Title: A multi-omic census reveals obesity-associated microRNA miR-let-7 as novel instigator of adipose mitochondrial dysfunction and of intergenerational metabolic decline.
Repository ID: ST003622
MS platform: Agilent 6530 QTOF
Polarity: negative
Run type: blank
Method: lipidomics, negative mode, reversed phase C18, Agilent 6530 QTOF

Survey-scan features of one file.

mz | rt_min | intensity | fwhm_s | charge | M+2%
403.124 | 2.83 | 9.9e2 | 10 | - | -
401.135 | 2.84 | 1.3e3 | 51 | - | -
171.138 | 2.84 | 1.0e3 | 10 | - | -
242.177 | 2.85 | 1.6e3 | 3 | - | -
157.125 | 2.85 | 1.5e3 | 52 | - | -
397.232 | 2.87 | 1.5e3 | 8 | - | -
729.456 | 2.87 | 1.2e3 | 8 | 1 | 48
335.037 | 2.87 | 1.0e3 | 32 | - | -
339.209 | 2.87 | 9.5e2 | 6 | - | -
321.005 | 2.88 | 1.2e3 | 43 | - | -
715.038 | 2.88 | 9.3e2 | 45 | - | -
325.186 | 2.89 | 1.3e3 | 25 | - | -
301.003 | 2.89 | 1.2e3 | 6 | - | -
221.012 | 2.89 | 1.0e3 | 5 | - | -
490.284 | 2.90 | 1.7e3 | 36 | - | -
121.035 | 2.90 | 1.3e3 | 7 | - | -
847.543 | 2.90 | 1.1e3 | 7 | 1 | -
129.058 | 2.90 | 1.0e3 | 21 | - | -
171.137 | 2.90 | 9.8e2 | 16 | - | -
363.251 | 2.90 | 9.7e2 | 12 | - | -
96.971 | 2.91 | 1.4e3 | 129 | - | -
155.006 | 2.92 | 1.6e3 | 2 | - | -
349.239 | 2.92 | 1.3e3 | 15 | - | -
218.935 | 2.92 | 1.3e3 | 7 | - | -
422.148 | 2.93 | 1.5e3 | 27 | - | -
195.085 | 2.93 | 1.5e3 | 6 | - | -
541.375 | 2.93 | 1.1e3 | 5 | - | -
403.008 | 2.93 | 9.7e2 | 13 | - | -
448.177 | 2.93 | 9.3e2 | 12 | - | -
218.938 | 2.94 | 1.1e3 | 6 | - | -
297.245 | 2.95 | 1.3e3 | 9 | - | -
219.005 | 2.95 | 1.2e3 | 7 | - | -
465.312 | 2.95 | 1.0e3 | 3 | - | -
179.058 | 2.95 | 1.0e3 | 5 | - | -
685.431 | 2.96 | 1.3e3 | 9 | 1 | -
685.438 | 2.97 | 1.3e3 | 6 | 1 | -
458.346 | 2.97 | 1.1e3 | 4 | - | -
361.240 | 2.98 | 1.0e3 | 13 | - | -
624.392 | 2.98 | 1.0e3 | 10 | - | -
283.040 | 2.99 | 1.1e3 | 7 | - | -
352.214 | 2.99 | 1.0e3 | 21 | - | -
197.053 | 2.99 | 1.7e3 | 55 | - | -
423.157 | 2.99 | 1.5e3 | 4 | - | -
388.032 | 2.99 | 1.1e3 | 19 | - | -
181.074 | 3.00 | 1.2e3 | 10 | - | -
430.159 | 3.00 | 9.9e2 | 24 | - | -
779.474 | 3.00 | 9.6e2 | 8 | - | -
495.227 | 3.01 | 1.6e3 | 4 | - | -
803.522 | 3.01 | 1.2e3 | 8 | 1 | -
323.222 | 3.01 | 1.2e3 | 5 | - | -
253.034 | 3.01 | 1.2e3 | 25 | - | -
473.281 | 3.01 | 1.0e3 | 10 | - | -
155.003 | 3.02 | 1.5e3 | 8 | - | -
340.209 | 3.02 | 1.3e3 | 6 | - | -
533.456 | 3.02 | 9.8e2 | 3 | - | -
665.248 | 3.02 | 9.6e2 | 8 | - | -
413.223 | 3.03 | 1.5e3 | 5 | - | -
441.252 | 3.03 | 1.5e3 | 10 | 1 | -
577.230 | 3.03 | 1.1e3 | 6 | - | -
398.234 | 3.03 | 1.0e3 | 10 | - | -
513.377 | 3.03 | 9.7e2 | 4 | - | -
659.232 | 3.03 | 1.2e3 | 5 | - | -
195.996 | 3.03 | 1.1e3 | 23 | - | -
735.464 | 3.03 | 1.1e3 | 11 | 1 | -
455.110 | 3.03 | 1.1e3 | 7 | - | -
367.249 | 3.03 | 1.1e3 | 5 | - | -
234.977 | 3.04 | 1.3e3 | 5 | - | -
160.977 | 3.04 | 1.2e3 | 50 | - | -
983.014 | 3.04 | 1.0e3 | 7 | - | -
441.004 | 3.04 | 1.0e3 | 10 | - | -
181.070 | 3.04 | 1.0e3 | 4 | - | -
505.001 | 3.04 | 9.7e2 | 30 | - | -
335.043 | 3.05 | 9.3e2 | 4 | - | -
381.234 | 3.06 | 1.3e3 | 43 | - | -
621.000 | 3.06 | 1.2e3 | 6 | - | -
403.004 | 3.06 | 1.0e3 | 3 | - | -
283.037 | 3.07 | 1.1e3 | 4 | - | -
785.003 | 3.07 | 9.2e2 | 14 | - | -
155.005 | 3.08 | 1.7e3 | 5 | - | -
146.972 | 3.08 | 1.2e3 | 7 | - | -
635.365 | 3.08 | 1.1e3 | 4 | - | -
157.088 | 3.08 | 9.2e2 | 6 | - | -
254.221 | 3.10 | 1.5e3 | 4 | - | -
269.088 | 3.10 | 1.1e3 | 6 | - | -
284.273 | 3.10 | 1.1e3 | 4 | - | -
179.058 | 3.11 | 1.6e3 | 11 | - | -
221.012 | 3.11 | 1.1e3 | 3 | - | -
157.125 | 3.12 | 1.7e3 | 16 | - | -
121.035 | 3.12 | 1.6e3 | 24 | - | -
619.389 | 3.12 | 1.3e3 | 4 | 1 | -
377.093 | 3.12 | 9.7e2 | 23 | - | -
180.974 | 3.12 | 9.3e2 | 6 | - | -
691.441 | 3.13 | 1.4e3 | 9 | 1 | -
655.417 | 3.13 | 1.1e3 | 6 | - | -
835.520 | 3.13 | 1.0e3 | 9 | - | -
431.177 | 3.14 | 1.0e3 | 5 | - | -
475.211 | 3.15 | 1.0e3 | 6 | - | -
448.176 | 3.15 | 1.0e3 | 25 | - | -
197.055 | 3.16 | 1.3e3 | 4 | - | -
388.030 | 3.16 | 1.3e3 | 10 | - | -
155.002 | 3.16 | 1.3e3 | 3 | - | -
759.491 | 3.16 | 1.2e3 | 4 | - | -
218.935 | 3.16 | 1.2e3 | 11 | - | -
422.142 | 3.17 | 1.4e3 | 5 | - | -
400.342 | 3.17 | 9.6e2 | 4 | - | -
226.983 | 3.18 | 1.2e3 | 11 | - | -
401.139 | 3.18 | 1.1e3 | 7 | - | -
375.182 | 3.18 | 9.2e2 | 6 | - | -
195.084 | 3.18 | 1.4e3 | 5 | - | -
553.372 | 3.18 | 9.1e2 | 11 | - | -
305.161 | 3.19 | 9.7e2 | 8 | - | -
482.149 | 3.19 | 9.3e2 | 6 | - | -
270.255 | 3.20 | 1.4e3 | 7 | - | -
715.036 | 3.20 | 1.2e3 | 34 | - | -
775.498 | 3.20 | 1.1e3 | 6 | 1 | -
253.037 | 3.21 | 1.2e3 | 7 | - | -
983.010 | 3.22 | 1.5e3 | 37 | - | -
160.977 | 3.22 | 1.5e3 | 29 | - | -
419.240 | 3.23 | 1.5e3 | 8 | - | -
219.008 | 3.23 | 1.2e3 | 7 | - | -
417.227 | 3.23 | 1.2e3 | 14 | - | -
441.257 | 3.23 | 1.1e3 | 28 | - | -
218.936 | 3.23 | 1.1e3 | 10 | - | -
403.122 | 3.23 | 1.1e3 | 3 | - | -
520.911 | 3.23 | 1.0e3 | 10 | - | -
255.015 | 3.24 | 1.3e3 | 69 | - | -
203.032 | 3.24 | 1.1e3 | 4 | - | -
647.417 | 3.25 | 1.5e3 | 9 | 1 | -
505.002 | 3.25 | 9.3e2 | 28 | - | -
277.189 | 3.26 | 1.4e3 | 12 | - | -
311.173 | 3.26 | 1.3e3 | 11 | - | -
791.495 | 3.26 | 1.3e3 | 8 | 1 | 38
597.382 | 3.28 | 1.6e3 | 6 | 1 | -
516.389 | 3.28 | 1.1e3 | 4 | - | -
537.016 | 3.28 | 1.1e3 | 6 | - | -
381.232 | 3.28 | 1.0e3 | 15 | - | -
401.137 | 3.28 | 9.8e2 | 5 | - | -
465.309 | 3.28 | 1.6e3 | 57 | - | -
335.036 | 3.28 | 1.3e3 | 66 | - | -
423.149 | 3.29 | 1.5e3 | 42 | - | -
430.156 | 3.29 | 9.1e2 | 13 | - | -
226.981 | 3.30 | 1.1e3 | 16 | - | -
792.860 | 3.30 | 9.9e2 | 21 | - | -
965.998 | 3.30 | 9.3e2 | 63 | - | -
155.004 | 3.31 | 1.4e3 | 16 | - | -
325.187 | 3.31 | 1.1e3 | 18 | - | -
96.973 | 3.31 | 1.0e3 | 7 | - | -
221.006 | 3.32 | 1.1e3 | 15 | - | -
483.139 | 3.32 | 9.6e2 | 25 | - | -
146.975 | 3.32 | 1.4e3 | 24 | - | -
785.008 | 3.32 | 1.1e3 | 29 | - | -
300.012 | 3.32 | 1.1e3 | 20 | - | -
403.122 | 3.32 | 1.0e3 | 14 | - | -
422.146 | 3.33 | 1.2e3 | 9 | - | -
195.082 | 3.34 | 1.4e3 | 3 | - | -
157.086 | 3.34 | 1.0e3 | 14 | - | -
731.475 | 3.35 | 1.5e3 | 4 | 1 | -
351.252 | 3.37 | 1.5e3 | 15 | - | -
335.221 | 3.37 | 1.6e3 | 31 | - | -
444.979 | 3.37 | 1.0e3 | 2 | - | -
415.313 | 3.38 | 1.7e3 | 2 | - | -
747.471 | 3.38 | 1.5e3 | 8 | 1 | -
223.143 | 3.39 | 1.3e3 | 3 | - | -
180.976 | 3.39 | 9.8e2 | 23 | - | -
603.392 | 3.40 | 1.5e3 | 9 | 1 | -
422.141 | 3.40 | 1.5e3 | 6 | - | -
118.973 | 3.40 | 9.1e2 | 20 | - | -
415.310 | 3.41 | 1.6e3 | 7 | - | -
305.156 | 3.41 | 1.1e3 | 8 | - | -
217.126 | 3.42 | 1.7e3 | 10 | - | -
333.281 | 3.42 | 1.1e3 | 5 | - | -
401.135 | 3.42 | 1.1e3 | 7 | - | -
537.019 | 3.42 | 9.3e2 | 19 | - | -
139.008 | 3.42 | 9.3e2 | 8 | - | -
181.076 | 3.42 | 1.0e3 | 3 | - | -
203.104 | 3.42 | 9.5e2 | 25 | - | -
277.187 | 3.44 | 1.7e3 | 26 | - | -
305.218 | 3.44 | 1.4e3 | 2 | - | -
171.102 | 3.45 | 1.5e3 | 15 | - | -
283.039 | 3.45 | 1.4e3 | 16 | 1 | -
983.008 | 3.45 | 1.3e3 | 16 | - | -
417.319 | 3.45 | 1.1e3 | 4 | - | -
203.031 | 3.45 | 1.1e3 | 13 | - | -
218.935 | 3.45 | 1.0e3 | 13 | - | -
179.060 | 3.45 | 9.9e2 | 6 | - | -
195.996 | 3.47 | 1.2e3 | 10 | - | -
520.910 | 3.47 | 1.2e3 | 7 | - | -
375.182 | 3.47 | 9.4e2 | 14 | - | -
422.141 | 3.48 | 1.4e3 | 4 | - | -
456.997 | 3.49 | 1.6e3 | 14 | - | -
369.302 | 3.49 | 1.3e3 | 17 | - | -
687.448 | 3.49 | 1.3e3 | 7 | 1 | 39
417.324 | 3.49 | 9.5e2 | 3 | - | -
382.015 | 3.50 | 9.5e2 | 29 | - | -
219.006 | 3.51 | 1.3e3 | 23 | - | -
520.927 | 3.51 | 1.1e3 | 4 | - | -
703.443 | 3.52 | 1.5e3 | 9 | 1 | -
305.162 | 3.52 | 9.3e2 | 6 | - | -
419.240 | 3.52 | 1.6e3 | 19 | - | -
160.975 | 3.52 | 1.2e3 | 5 | - | -
157.088 | 3.52 | 9.9e2 | 14 | - | -
441.001 | 3.53 | 1.0e3 | 13 | - | -
377.098 | 3.53 | 9.6e2 | 4 | - | -
155.032 | 3.54 | 1.1e3 | 3 | - | -
98.943 | 3.54 | 9.7e2 | 41 | - | -
430.159 | 3.55 | 1.0e3 | 31 | - | -
520.909 | 3.55 | 9.6e2 | 14 | - | -
628.425 | 3.56 | 1.1e3 | 3 | - | -
217.166 | 3.56 | 9.7e2 | 4 | - | -
134.049 | 3.56 | 9.7e2 | 26 | - | -
301.006 | 3.56 | 9.5e2 | 33 | - | -
138.022 | 3.57 | 1.4e3 | 24 | - | -
305.219 | 3.57 | 1.7e3 | 42 | - | -
639.405 | 3.57 | 1.7e3 | 4 | 1 | -
715.043 | 3.57 | 9.7e2 | 9 | - | -
300.010 | 3.57 | 9.6e2 | 2 | - | -
171.139 | 3.58 | 1.0e3 | 6 | - | -
513.378 | 3.59 | 1.3e3 | 4 | - | -
321.008 | 3.59 | 9.3e2 | 4 | - | -
253.036 | 3.60 | 1.1e3 | 4 | - | -
309.277 | 3.60 | 9.4e2 | 9 | - | -
223.143 | 3.61 | 1.4e3 | 7 | - | -
381.233 | 3.61 | 9.2e2 | 15 | - | -
240.982 | 3.61 | 9.2e2 | 11 | - | -
197.053 | 3.61 | 1.7e3 | 39 | - | -
417.319 | 3.61 | 1.3e3 | 12 | 1 | -
179.056 | 3.61 | 1.2e3 | 4 | - | -
340.126 | 3.61 | 1.2e3 | 6 | - | -
422.142 | 3.62 | 1.5e3 | 12 | - | -
121.032 | 3.62 | 1.4e3 | 5 | - | -
209.007 | 3.63 | 1.4e3 | 47 | - | -
98.944 | 3.63 | 1.0e3 | 16 | - | -
398.237 | 3.63 | 9.2e2 | 16 | - | -
269.092 | 3.64 | 1.0e3 | 10 | - | -
659.417 | 3.65 | 9.9e2 | 8 | - | -
335.222 | 3.65 | 9.3e2 | 34 | - | -
181.074 | 3.66 | 1.3e3 | 10 | - | -
155.032 | 3.66 | 9.1e2 | 5 | - | -
171.105 | 3.66 | 1.3e3 | 5 | - | -
226.982 | 3.66 | 1.2e3 | 56 | - | -
669.006 | 3.66 | 1.0e3 | 48 | - | -
221.012 | 3.66 | 1.0e3 | 5 | - | -
216.940 | 3.67 | 1.1e3 | 6 | - | -
317.288 | 3.67 | 1.0e3 | 5 | - | -
319.234 | 3.68 | 9.4e2 | 14 | - | -
300.014 | 3.69 | 1.0e3 | 8 | - | -
291.201 | 3.70 | 1.6e3 | 43 | - | -
160.976 | 3.70 | 1.2e3 | 10 | - | -
340.131 | 3.70 | 1.1e3 | 9 | - | -
382.015 | 3.70 | 1.0e3 | 22 | - | -
195.997 | 3.70 | 9.1e2 | 7 | - | -
611.281 | 3.71 | 1.7e3 | 7 | - | -
401.138 | 3.71 | 1.4e3 | 17 | - | -
209.010 | 3.71 | 1.3e3 | 8 | - | -
179.059 | 3.71 | 1.3e3 | 37 | - | -
311.172 | 3.71 | 1.1e3 | 13 | - | -
693.278 | 3.71 | 1.0e3 | 5 | - | -
270.257 | 3.71 | 9.8e2 | 5 | - | -
368.243 | 3.71 | 9.1e2 | 6 | - | -
441.258 | 3.71 | 1.6e3 | 9 | - | -
351.252 | 3.71 | 1.2e3 | 12 | - | -
253.034 | 3.71 | 1.1e3 | 29 | - | -
115.078 | 3.71 | 1.1e3 | 8 | - | -
643.423 | 3.71 | 9.5e2 | 8 | - | -
202.038 | 3.71 | 9.2e2 | 7 | - | -
171.101 | 3.72 | 1.4e3 | 6 | - | -
523.261 | 3.72 | 1.2e3 | 7 | - | -
455.109 | 3.72 | 1.0e3 | 17 | - | -
444.985 | 3.72 | 9.2e2 | 42 | - | -
234.978 | 3.74 | 1.2e3 | 37 | - | -
505.000 | 3.74 | 9.9e2 | 13 | - | -
383.315 | 3.74 | 9.6e2 | 6 | - | -
203.035 | 3.75 | 1.1e3 | 6 | - | -
533.308 | 3.76 | 1.7e3 | 5 | 1 | -
146.976 | 3.76 | 1.0e3 | 10 | - | -
464.018 | 3.76 | 1.0e3 | 77 | - | -
501.242 | 3.76 | 9.6e2 | 7 | - | -
454.281 | 3.76 | 9.1e2 | 3 | - | -
121.033 | 3.76 | 1.4e3 | 4 | - | -
159.081 | 3.76 | 1.3e3 | 6 | - | -
266.151 | 3.77 | 9.4e2 | 3 | - | -
583.405 | 3.78 | 1.4e3 | 6 | - | -
216.937 | 3.78 | 1.1e3 | 18 | - | -
417.038 | 3.79 | 1.1e3 | 37 | - | -
157.125 | 3.80 | 1.6e3 | 35 | - | -
181.073 | 3.80 | 1.2e3 | 9 | - | -
283.035 | 3.80 | 1.2e3 | 4 | - | -
254.222 | 3.80 | 1.0e3 | 29 | - | -
203.031 | 3.80 | 9.4e2 | 8 | - | -
218.935 | 3.81 | 1.1e3 | 13 | - | -
311.171 | 3.81 | 1.5e3 | 31 | - | -
363.250 | 3.81 | 1.4e3 | 6 | - | -
300.011 | 3.81 | 1.3e3 | 9 | - | -
209.009 | 3.82 | 1.3e3 | 3 | - | -
430.159 | 3.82 | 1.2e3 | 39 | - | -
219.007 | 3.83 | 1.2e3 | 6 | - | -
276.211 | 3.83 | 1.1e3 | 4 | - | -
983.012 | 3.83 | 1.1e3 | 17 | - | -
325.315 | 3.83 | 1.1e3 | 10 | - | -
441.003 | 3.84 | 1.0e3 | 10 | - | -
422.137 | 3.85 | 1.7e3 | 19 | - | -
160.978 | 3.85 | 1.6e3 | 21 | - | -
456.998 | 3.85 | 1.4e3 | 15 | - | -
202.032 | 3.86 | 1.3e3 | 10 | - | -
403.128 | 3.87 | 1.1e3 | 7 | - | -
121.034 | 3.88 | 1.7e3 | 78 | - | -
377.096 | 3.88 | 9.1e2 | 11 | - | -
253.037 | 3.89 | 1.1e3 | 3 | - | -
352.217 | 3.89 | 1.0e3 | 22 | - | -
305.164 | 3.90 | 1.1e3 | 4 | - | -
365.030 | 3.90 | 9.5e2 | 23 | - | -
98.944 | 3.90 | 9.2e2 | 4 | - | -
685.393 | 3.90 | 1.5e3 | 6 | 1 | -
234.981 | 3.90 | 1.0e3 | 12 | - | -
475.214 | 3.90 | 9.6e2 | 36 | - | -
157.088 | 3.90 | 9.3e2 | 6 | - | -
633.399 | 3.91 | 1.2e3 | 4 | - | -
171.104 | 3.92 | 1.4e3 | 7 | - | -
403.121 | 3.92 | 1.1e3 | 14 | - | -
195.084 | 3.93 | 1.5e3 | 5 | - | -
138.022 | 3.93 | 1.4e3 | 21 | - | -
280.982 | 3.93 | 1.0e3 | 12 | - | -
456.999 | 3.94 | 1.4e3 | 11 | - | -
401.133 | 3.94 | 1.0e3 | 12 | - | -
227.206 | 3.95 | 1.3e3 | 3 | - | -
253.034 | 3.95 | 1.1e3 | 5 | - | -
347.144 | 3.95 | 9.2e2 | 4 | - | -
197.054 | 3.95 | 1.3e3 | 6 | - | -
146.971 | 3.95 | 1.1e3 | 6 | - | -
983.011 | 3.96 | 1.1e3 | 14 | - | -
539.007 | 3.96 | 1.1e3 | 5 | - | -
448.178 | 3.96 | 9.4e2 | 17 | - | -
155.002 | 3.97 | 1.5e3 | 15 | - | -
160.060 | 3.97 | 9.7e2 | 5 | - | -
397.229 | 3.98 | 1.5e3 | 82 | - | -
520.910 | 3.98 | 9.8e2 | 28 | - | -
240.981 | 3.98 | 9.7e2 | 4 | - | -
383.322 | 3.99 | 1.3e3 | 6 | - | -
253.036 | 3.99 | 1.0e3 | 7 | - | -
171.137 | 3.99 | 9.8e2 | 7 | - | -
171.100 | 4.00 | 1.2e3 | 4 | - | -
417.323 | 4.01 | 1.2e3 | 21 | - | -
455.111 | 4.01 | 1.0e3 | 11 | - | -
277.189 | 4.02 | 1.4e3 | 17 | - | -
96.971 | 4.02 | 1.4e3 | 120 | - | -
403.008 | 4.02 | 1.1e3 | 50 | - | -
285.183 | 4.02 | 1.0e3 | 29 | - | -
464.014 | 4.02 | 9.7e2 | 5 | - | -
202.032 | 4.02 | 9.1e2 | 11 | - | -
221.004 | 4.03 | 1.0e3 | 7 | - | -
255.012 | 4.03 | 9.9e2 | 4 | - | -
301.009 | 4.03 | 9.7e2 | 14 | - | -
217.125 | 4.04 | 1.7e3 | 16 | - | -
203.030 | 4.05 | 1.3e3 | 9 | - | -
401.137 | 4.05 | 1.3e3 | 27 | - | -
455.103 | 4.05 | 1.0e3 | 4 | - | -
146.972 | 4.06 | 1.5e3 | 8 | - | -
283.039 | 4.06 | 1.4e3 | 12 | - | -
219.008 | 4.06 | 1.1e3 | 12 | - | -
98.943 | 4.07 | 1.2e3 | 23 | - | -
234.979 | 4.07 | 1.1e3 | 13 | - | -
431.178 | 4.07 | 9.4e2 | 9 | - | -
223.145 | 4.08 | 1.3e3 | 4 | - | -
160.980 | 4.09 | 1.3e3 | 3 | - | -
171.102 | 4.10 | 1.2e3 | 2 | - | -
505.002 | 4.10 | 1.1e3 | 44 | - | -
217.163 | 4.10 | 9.5e2 | 4 | - | -
285.187 | 4.10 | 9.4e2 | 10 | - | -
157.085 | 4.11 | 1.1e3 | 14 | - | -
203.026 | 4.11 | 1.0e3 | 5 | - | -
297.087 | 4.11 | 9.6e2 | 6 | - | -
219.006 | 4.12 | 1.1e3 | 3 | - | -
441.000 | 4.13 | 1.1e3 | 18 | - | -
195.995 | 4.13 | 1.1e3 | 42 | - | -
335.037 | 4.14 | 1.4e3 | 17 | - | -
297.266 | 4.15 | 1.0e3 | 3 | - | -
203.031 | 4.16 | 1.1e3 | 13 | - | -
219.010 | 4.17 | 1.2e3 | 7 | - | -
321.005 | 4.18 | 1.2e3 | 49 | - | -
146.975 | 4.18 | 1.1e3 | 9 | - | -
240.980 | 4.18 | 9.7e2 | 4 | - | -
441.255 | 4.19 | 1.2e3 | 7 | - | -
983.003 | 4.20 | 1.4e3 | 3 | - | -
157.124 | 4.21 | 1.3e3 | 22 | - | -
423.141 | 4.21 | 1.1e3 | 7 | - | -
171.100 | 4.22 | 1.4e3 | 11 | - | -
294.182 | 4.22 | 1.0e3 | 5 | - | -
181.073 | 4.23 | 1.2e3 | 24 | - | -
455.107 | 4.24 | 1.0e3 | 5 | - | -
305.216 | 4.24 | 1.5e3 | 11 | - | -
983.011 | 4.24 | 1.2e3 | 16 | - | -
180.976 | 4.24 | 1.0e3 | 16 | - | -
325.185 | 4.25 | 9.9e2 | 21 | - | -
363.254 | 4.25 | 9.7e2 | 11 | - | -
118.972 | 4.25 | 9.2e2 | 30 | - | -
138.023 | 4.26 | 1.5e3 | 55 | - | -
171.103 | 4.26 | 1.3e3 | 4 | - | -
269.247 | 4.27 | 1.3e3 | 4 | - | -
221.005 | 4.27 | 1.1e3 | 14 | - | -
415.308 | 4.28 | 1.6e3 | 15 | - | -
